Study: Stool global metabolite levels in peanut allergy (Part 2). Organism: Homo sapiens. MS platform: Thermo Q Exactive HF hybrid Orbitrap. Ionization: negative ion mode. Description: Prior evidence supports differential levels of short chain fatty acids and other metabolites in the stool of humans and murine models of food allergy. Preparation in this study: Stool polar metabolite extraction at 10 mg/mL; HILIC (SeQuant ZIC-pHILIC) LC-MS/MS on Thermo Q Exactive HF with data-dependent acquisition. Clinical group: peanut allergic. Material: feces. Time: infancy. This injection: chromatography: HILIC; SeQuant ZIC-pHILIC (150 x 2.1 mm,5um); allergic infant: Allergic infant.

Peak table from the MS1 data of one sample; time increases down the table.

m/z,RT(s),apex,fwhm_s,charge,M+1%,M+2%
108.0368,486,7.6e4,14,-,-,-
128.0709,486,6.4e4,27,-,-,-
148.0494,486,6.3e4,6,-,-,-
126.0189,486,5.3e4,11,-,-,-
171.0442,486,4.6e4,11,-,-,-
451.1205,486,4.4e4,11,-,-,-
359.1571,486,4.3e4,8,-,-,-
103.9978,486,4.3e4,17,-,-,-
273.0978,486,4.2e4,16,-,-,-
144.0296,488,3.2e5,13,-,-,-
146.0128,488,2.0e5,13,-,-,-
264.0876,488,1.6e5,13,-,-,-
160.0609,488,1.5e5,42,-,-,-
235.0819,488,9.3e4,45,-,-,-
88.0392,488,7.3e4,20,-,-,-
125.0347,488,7.2e4,14,-,-,-
92.0205,488,6.7e4,14,-,-,-
140.9855,488,5.6e4,8,-,-,-
289.1654,488,5.2e4,11,-,-,-
273.0881,488,5.2e4,16,-,-,-
188.0557,488,5.0e4,47,-,-,-
323.0992,489,8.6e4,12,-,-,-
74.0236,489,6.5e4,11,-,-,-
233.5498,489,5.7e4,12,-,-,-
232.0821,489,5.6e4,17,-,-,-
104.0343,489,5.0e4,13,-,-,-
511.2157,489,4.9e4,27,-,-,-
229.0349,489,4.8e4,9,-,-,-
162.0554,489,4.7e4,11,-,-,-
94.9626,489,4.3e4,69,-,-,-
731.3463,489,4.3e4,17,-,-,-
231.0508,491,1.1e5,12,-,-,-
90.9702,491,8.4e4,25,-,-,-
247.1087,491,4.6e4,12,-,-,-
288.1087,492,3.3e5,15,1,14,-
243.0620,492,3.2e5,19,1,12,-
98.0237,492,1.8e5,12,-,-,-
143.0580,492,1.7e5,12,-,-,-
137.0645,492,1.2e5,6,-,-,-
198.5742,492,1.0e5,18,2,40,-
